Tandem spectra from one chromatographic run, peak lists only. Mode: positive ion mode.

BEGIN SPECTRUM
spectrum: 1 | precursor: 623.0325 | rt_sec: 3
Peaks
540.0071  100
623.0312  98
477.9896  37
558.0156  31
475.9952  23
393.9692  23
455.9860  21
331.9521  15
413.9765  14
415.9738  12
541.0056  11
351.9589  10
289.9430  9
457.9835  6
329.9580  5
333.9518  5
391.9770  5
395.9661  5
291.9373  5
353.9580  4
269.9383  4
373.9604  4
478.9812  4
END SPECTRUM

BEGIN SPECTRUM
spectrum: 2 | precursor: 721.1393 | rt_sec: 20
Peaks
622.0327  100
100.1105  29
623.0188  17
621.8970  6
540.0107  6
101.0835  5
333.1738  4
END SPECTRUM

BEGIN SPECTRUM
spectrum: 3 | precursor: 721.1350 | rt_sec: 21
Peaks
622.0299  100
100.1118  29
623.0349  19
159.0245  7
539.9704  6
624.0439  4
623.9907  4
621.8564  4
END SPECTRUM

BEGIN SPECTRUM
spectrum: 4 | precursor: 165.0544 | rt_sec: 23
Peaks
120.0790  100
103.0535  70
104.0564  13
138.0465  8
103.0226  6
102.0437  6
121.0797  6
123.0416  6
95.0486  4
119.0497  4
118.0554  4
END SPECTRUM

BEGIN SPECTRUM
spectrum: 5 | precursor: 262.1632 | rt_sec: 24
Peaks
244.1513  100
144.0657  20
245.1515  13
162.0740  10
97.0299  8
200.1293  6
127.0382  5
END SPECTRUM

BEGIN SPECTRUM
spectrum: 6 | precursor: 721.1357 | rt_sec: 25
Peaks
622.0273  100
100.1102  26
623.0240  11
539.9957  4
END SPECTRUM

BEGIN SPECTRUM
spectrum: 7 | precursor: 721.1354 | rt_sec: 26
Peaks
622.0293  100
100.1109  33
623.0298  18
539.9982  7
621.8611  7
END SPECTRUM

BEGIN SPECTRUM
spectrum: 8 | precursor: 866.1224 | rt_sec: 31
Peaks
245.1002  100
644.0101  46
246.1030  13
247.1134  11
645.0107  10
643.9314  9
246.0734  8
643.8942  6
248.1050  5
337.1590  5
END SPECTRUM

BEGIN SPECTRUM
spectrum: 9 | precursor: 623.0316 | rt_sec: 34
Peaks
540.0069  100
623.0315  81
477.9904  40
393.9702  29
558.0155  28
475.9907  25
455.9883  23
413.9742  17
331.9554  13
541.0042  12
415.9715  10
289.9419  9
351.9550  7
457.9848  7
478.9842  6
353.9583  6
287.9489  5
373.9629  5
311.9445  5
290.9229  5
125.9874  5
395.9717  5
371.9710  5
291.9424  4
309.9502  4
END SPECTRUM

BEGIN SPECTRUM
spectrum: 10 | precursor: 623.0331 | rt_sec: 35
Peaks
540.0066  100
623.0336  91
477.9904  38
558.0181  32
475.9933  30
393.9697  27
455.9893  20
413.9731  17
541.0082  13
415.9695  12
331.9518  12
351.9552  9
289.9449  8
287.9507  6
457.9860  6
291.9393  6
353.9555  5
478.9849  5
395.9674  5
373.9546  5
274.9311  5
329.9527  4
354.9353  4
269.9359  4
END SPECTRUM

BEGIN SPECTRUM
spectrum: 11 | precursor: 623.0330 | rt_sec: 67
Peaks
540.0059  100
623.0303  95
477.9879  39
558.0172  35
393.9679  26
475.9965  21
455.9869  17
541.0126  15
331.9525  14
415.9740  13
413.9734  13
351.9596  9
457.9790  7
353.9555  7
289.9407  7
287.9462  6
478.9937  6
329.9522  6
125.9905  5
309.9520  5
333.9518  5
395.9652  4
373.9649  4
311.9491  4
291.9414  4
END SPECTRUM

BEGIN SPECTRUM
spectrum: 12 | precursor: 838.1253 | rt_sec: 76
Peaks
622.0292  100
217.0966  34
144.0781  34
623.0349  26
622.8806  5
171.0928  5
644.0052  4
END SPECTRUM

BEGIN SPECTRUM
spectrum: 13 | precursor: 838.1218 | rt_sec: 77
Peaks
622.0309  100
144.0776  35
217.0922  25
623.0300  18
398.0083  5
218.1015  5
574.9218  5
504.9759  4
373.9530  4
622.9699  4
END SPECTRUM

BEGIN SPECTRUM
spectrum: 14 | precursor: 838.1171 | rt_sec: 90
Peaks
622.0310  100
144.0795  32
217.0958  22
623.0375  14
218.0954  7
144.0472  6
622.9920  5
END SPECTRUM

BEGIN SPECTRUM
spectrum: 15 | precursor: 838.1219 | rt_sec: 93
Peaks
622.0261  100
144.0786  30
217.0930  25
623.0338  12
END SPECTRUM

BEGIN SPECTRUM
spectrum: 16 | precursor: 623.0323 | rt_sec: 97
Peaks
623.0329  100
540.0054  99
477.9903  41
558.0193  32
393.9687  27
475.9954  26
455.9860  21
415.9730  16
541.0123  13
413.9802  12
331.9522  10
351.9588  8
457.9792  8
289.9458  8
291.9378  6
290.9291  6
478.9891  5
353.9582  5
411.9820  5
329.9584  4
125.9911  4
559.0252  4
287.9471  4
END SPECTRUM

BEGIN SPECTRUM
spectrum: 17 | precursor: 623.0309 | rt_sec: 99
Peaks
540.0069  100
623.0303  97
477.9891  37
558.0171  34
455.9880  22
475.9896  20
393.9671  19
413.9795  14
415.9699  13
541.0101  13
331.9505  11
351.9528  8
289.9405  7
457.9805  7
291.9380  7
559.0170  6
329.9538  5
395.9640  5
125.9895  4
END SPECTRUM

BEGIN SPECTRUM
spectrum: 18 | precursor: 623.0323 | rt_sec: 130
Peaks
540.0053  100
623.0322  95
477.9900  37
558.0173  33
475.9901  22
455.9875  22
393.9698  20
415.9709  14
413.9737  13
331.9512  10
541.0045  10
351.9586  9
457.9816  7
289.9422  7
478.9995  6
287.9460  6
125.9904  5
333.9507  5
395.9673  5
559.0260  5
269.9347  5
373.9665  4
353.9571  4
END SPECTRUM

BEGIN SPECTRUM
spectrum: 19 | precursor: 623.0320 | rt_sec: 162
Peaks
540.0061  100
623.0316  87
477.9894  39
558.0158  32
475.9928  30
393.9709  28
455.9848  21
331.9513  16
415.9707  15
413.9763  15
541.0093  14
351.9636  12
289.9398  8
457.9850  7
329.9553  7
269.9398  6
559.0174  6
333.9502  5
478.9788  5
309.9484  5
290.9272  5
287.9470  5
391.9655  5
395.9658  4
411.9831  4
349.9670  4
352.9406  4
267.9413  4
END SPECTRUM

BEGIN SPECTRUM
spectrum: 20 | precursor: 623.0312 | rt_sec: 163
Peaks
540.0054  100
623.0317  90
477.9882  32
558.0161  31
475.9928  27
393.9672  25
455.9792  19
415.9732  16
331.9513  15
351.9590  13
541.0134  12
413.9747  11
289.9472  8
457.9843  6
125.9917  6
373.9615  6
353.9531  5
333.9526  5
311.9466  5
478.9820  5
329.9573  5
414.9640  5
416.9584  4
269.9378  4
352.9440  4
END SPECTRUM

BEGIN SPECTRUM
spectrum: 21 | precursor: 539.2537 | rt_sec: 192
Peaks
249.1233  100
192.1012  35
212.1423  32
148.0733  30
277.1174  26
120.0785  19
250.1236  15
187.1049  14
116.0711  14
221.1338  13
177.1076  7
295.1212  7
415.0110  7
98.0895  7
136.0664  7
153.1013  6
221.0992  6
278.1136  6
212.0743  5
351.1891  5
203.1081  5
99.0440  5
204.0933  5
259.1284  5
147.0805  5
253.1144  5
313.0291  5
193.0991  5
END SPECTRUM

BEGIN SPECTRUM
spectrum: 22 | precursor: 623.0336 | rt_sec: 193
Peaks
540.0056  100
623.0314  85
477.9890  40
558.0154  32
393.9658  19
475.9926  19
455.9894  19
331.9527  16
413.9746  14
415.9692  13
541.0053  12
351.9579  9
289.9413  7
457.9763  6
353.9537  6
333.9506  6
559.0200  5
290.9242  5
395.9675  5
478.9876  5
349.9638  5
373.9582  5
269.9372  4
329.9604  4
END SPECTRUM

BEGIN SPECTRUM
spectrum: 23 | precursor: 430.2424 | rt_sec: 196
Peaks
216.1216  100
159.0652  51
115.0369  12
217.1217  12
123.1124  12
242.1363  11
216.0739  10
218.1301  7
102.0874  7
289.1449  5
160.0687  5
113.0665  4
282.0425  4
401.1497  4
95.0508  4
134.0725  4
99.0471  4
END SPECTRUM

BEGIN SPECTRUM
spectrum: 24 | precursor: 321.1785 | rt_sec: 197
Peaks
207.0774  100
289.1542  43
208.0799  20
161.0643  19
290.1576  18
189.0656  17
319.1541  9
147.0552  9
205.0919  8
179.0773  8
165.0691  8
255.1054  7
221.0835  7
138.0591  6
166.0652  6
197.0924  5
205.0318  5
321.1795  5
219.9832  5
120.0780  5
177.0191  5
221.1638  5
98.0949  5
101.0229  4
201.0757  4
257.0620  4
135.0918  4
290.1167  4
END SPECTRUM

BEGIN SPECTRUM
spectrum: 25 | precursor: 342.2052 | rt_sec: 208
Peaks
225.0882  100
226.0958  16
197.0940  10
179.0855  5
213.0907  5
243.0824  4
END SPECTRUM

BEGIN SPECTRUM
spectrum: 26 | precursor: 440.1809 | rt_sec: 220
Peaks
120.0813  100
132.0783  43
360.1554  42
233.0919  36
219.1158  26
273.1261  24
300.1323  19
361.1541  18
247.1022  18
130.0584  16
343.1313  12
121.0824  12
293.1166  10
100.0389  10
200.0727  10
333.1376  8
219.0794  8
178.0871  7
180.0935  7
133.0772  6
220.0988  6
315.1391  6
132.0541  6
134.0936  5
190.0899  5
195.1112  5
115.0573  5
334.1376  4
234.1076  4
297.1297  4
184.1581  4
194.1012  4
255.1192  4
248.1014  4
246.1316  4
END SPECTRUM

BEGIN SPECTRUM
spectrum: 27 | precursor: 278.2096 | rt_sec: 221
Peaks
121.0635  100
197.1275  96
149.0141  13
100.1065  11
121.0178  9
198.1297  9
177.0967  9
191.0754  8
216.0893  8
117.0697  7
140.1180  7
179.0970  7
115.0507  7
190.1218  6
229.9874  6
180.9954  6
112.1161  6
163.0436  6
149.1046  6
215.1729  6
222.9820  6
276.0777  6
106.0708  6
END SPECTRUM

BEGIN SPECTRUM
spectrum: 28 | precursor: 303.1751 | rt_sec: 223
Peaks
303.1749  100
148.0745  6
201.0963  6
226.0754  6
222.1363  5
244.1003  5
284.1144  5
257.1112  5
109.0320  5
140.0608  5
107.0383  4
254.1565  4
186.1131  4
100.0788  4
END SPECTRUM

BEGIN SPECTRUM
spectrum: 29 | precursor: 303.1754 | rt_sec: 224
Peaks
303.1775  100
222.1514  14
284.1070  11
219.1104  6
145.1078  6
301.1168  5
193.0781  4
128.0698  4
231.0637  4
227.0615  4
229.0748  4
END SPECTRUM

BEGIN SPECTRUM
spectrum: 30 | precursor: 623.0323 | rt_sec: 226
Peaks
540.0055  100
623.0336  85
477.9893  33
558.0170  30
475.9928  21
455.9853  20
393.9715  20
415.9681  17
413.9759  13
541.0060  11
331.9538  10
351.9628  8
289.9438  8
353.9569  6
457.9879  6
329.9578  5
291.9358  5
287.9432  5
290.9285  5
395.9697  5
125.9881  4
373.9592  4
478.9870  4
END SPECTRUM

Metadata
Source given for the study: animalia
Acquired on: maXis
Preparation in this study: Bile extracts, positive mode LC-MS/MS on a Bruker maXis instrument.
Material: bile
Method: positive mode LC-MS/MS, maXis
Study: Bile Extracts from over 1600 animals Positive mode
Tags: Bile Acids, Animals, Bile Salts
